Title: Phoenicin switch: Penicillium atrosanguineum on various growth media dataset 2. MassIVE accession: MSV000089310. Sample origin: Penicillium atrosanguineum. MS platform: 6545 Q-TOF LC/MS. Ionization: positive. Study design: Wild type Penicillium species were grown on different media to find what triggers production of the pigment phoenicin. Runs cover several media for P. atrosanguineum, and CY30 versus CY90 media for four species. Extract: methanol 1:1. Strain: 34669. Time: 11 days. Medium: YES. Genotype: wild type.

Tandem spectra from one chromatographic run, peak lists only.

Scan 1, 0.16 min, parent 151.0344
peaks <- data.frame(mz = c(66.018, 68.936, 68.982, 82.012, 93.068, 110.008, 122.949),
  intensity = c(86, 2, 62, 6, 9, 100, 7))

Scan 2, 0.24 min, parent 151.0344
peaks <- data.frame(mz = c(66.018, 68.982, 107.954, 108.959, 110.008, 122.950, 128.984),
  intensity = c(54, 44, 3, 5, 100, 5, 6))

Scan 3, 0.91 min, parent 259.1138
peaks <- data.frame(mz = c(68.049, 85.028, 87.078, 95.035, 119.086, 126.972, 127.002, 131.033, 158.030, 175.075, 185.055, 191.031, 195.112, 212.985, 213.055, 231.067, 232.067, 259.117),
  intensity = c(64, 50, 49, 37, 83, 61, 48, 34, 45, 43, 46, 50, 59, 44, 44, 58, 56, 100))

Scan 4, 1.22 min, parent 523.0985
peaks <- data.frame(mz = c(69.033, 84.044, 110.058, 130.051, 168.009, 186.024, 248.036, 256.056, 274.052, 276.034, 284.038, 284.053, 289.012, 302.048, 304.027, 305.011, 312.031, 330.042),
  intensity = c(12, 69, 13, 18, 12, 12, 13, 18, 28, 14, 23, 21, 14, 47, 19, 12, 32, 100))

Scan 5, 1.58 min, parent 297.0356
peaks <- data.frame(mz = c(57.031, 71.050, 91.052, 96.044, 104.061, 120.079, 135.092, 147.043, 166.111, 169.014, 173.007, 173.059, 182.020, 185.148, 196.035, 210.014, 223.027, 245.004),
  intensity = c(65, 18, 99, 21, 64, 57, 48, 53, 45, 51, 19, 31, 19, 20, 32, 100, 26, 23))

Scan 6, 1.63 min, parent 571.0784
peaks <- data.frame(mz = c(69.032, 197.044, 209.044, 213.039, 225.039, 241.032, 253.033, 257.044, 267.014, 269.028, 297.025, 316.996, 413.085, 453.083, 459.094, 469.076, 487.087, 497.067),
  intensity = c(16, 22, 14, 10, 82, 32, 31, 28, 13, 100, 50, 10, 10, 13, 16, 17, 10, 26))

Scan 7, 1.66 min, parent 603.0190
peaks <- data.frame(mz = c(69.033, 140.033, 178.083, 204.956, 225.035, 237.085, 256.990, 259.005, 269.028, 272.983, 284.984, 285.953, 297.022, 300.978, 312.977, 313.003, 328.972, 339.105),
  intensity = c(18, 14, 16, 17, 19, 16, 100, 18, 18, 23, 89, 14, 36, 77, 36, 20, 81, 17))

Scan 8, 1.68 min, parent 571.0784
peaks <- data.frame(mz = c(41.037, 219.065, 220.064, 269.034, 276.058, 288.043, 297.035, 362.156, 427.097, 483.091, 487.083, 499.083, 515.082, 525.065, 527.089, 543.077, 553.059, 571.070),
  intensity = c(2, 4, 2, 3, 4, 3, 100, 2, 3, 2, 3, 3, 2, 5, 2, 9, 19, 15))

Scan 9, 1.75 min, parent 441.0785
peaks <- data.frame(mz = c(43.017, 53.037, 69.033, 85.028, 163.036, 191.035, 213.055, 231.062, 245.080, 255.061, 257.042, 269.043, 281.042, 283.056, 291.025, 325.068, 341.017, 348.081),
  intensity = c(100, 71, 68, 73, 59, 61, 60, 84, 66, 50, 96, 67, 57, 54, 79, 56, 51, 67))

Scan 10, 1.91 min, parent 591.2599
peaks <- data.frame(mz = c(163.055, 169.018, 183.066, 307.126, 307.150, 308.114, 389.165, 472.468, 490.806, 495.205, 530.189, 532.062, 532.891, 534.088, 556.160, 573.802, 574.058, 591.262),
  intensity = c(1, 1, 1, 10, 8, 3, 3, 2, 4, 5, 3, 1, 2, 2, 2, 1, 1, 100))

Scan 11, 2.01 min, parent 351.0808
peaks <- data.frame(mz = c(45.033, 68.049, 69.033, 177.111, 183.070, 260.163, 269.029, 278.049, 282.062, 310.001, 310.055, 310.275, 318.050, 319.013, 333.041, 333.097, 333.141, 333.167),
  intensity = c(20, 15, 11, 10, 5, 7, 33, 7, 3, 7, 100, 4, 3, 10, 7, 6, 6, 5))

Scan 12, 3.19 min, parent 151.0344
peaks <- data.frame(mz = c(66.018, 68.981, 82.011, 109.960, 110.008, 113.961),
  intensity = c(46, 32, 3, 4, 100, 2))
